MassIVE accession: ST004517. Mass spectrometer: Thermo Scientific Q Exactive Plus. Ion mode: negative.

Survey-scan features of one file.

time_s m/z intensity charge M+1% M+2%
76 219.051 2.3e5 - - -
76 305.063 2.3e5 - - -
76 332.147 2.3e5 - - -
76 188.068 2.3e5 - - -
76 358.090 2.2e5 - - -
76 367.125 2.2e5 - - -
76 429.126 2.2e5 - - -
76 280.050 1.9e5 - - -
76 110.025 1.9e5 - - -
76 203.068 1.9e5 - - -
76 187.036 1.9e5 - - -
76 173.057 1.9e5 - - -
76 711.220 1.8e5 - - -
76 299.136 1.8e5 - - -
76 515.126 1.8e5 - - -
76 299.100 1.7e5 - - -
76 244.130 1.6e5 - - -
76 305.136 1.6e5 - - -
76 308.099 1.6e5 - - -
76 322.115 1.6e5 - - -
76 428.123 1.5e5 - - -
76 501.146 1.5e5 - - -
76 239.077 1.5e5 - - -
76 193.035 1.5e5 - - -
76 294.084 1.5e5 - - -
76 292.068 1.4e5 - - -
76 390.116 1.4e5 - - -
76 407.131 1.3e5 - - -
76 140.083 1.3e5 - - -
76 216.088 1.3e5 - - -
76 341.109 1.3e5 - - -
76 114.020 1.3e5 - - -
76 371.120 1.3e5 - - -
76 303.073 1.2e5 - - -
76 241.047 1.2e5 - - -
76 220.083 1.2e5 - - -
76 180.053 1.1e5 - - -
76 287.089 1.1e5 - - -
76 360.069 1.1e5 - - -
76 345.094 1.1e5 - - -
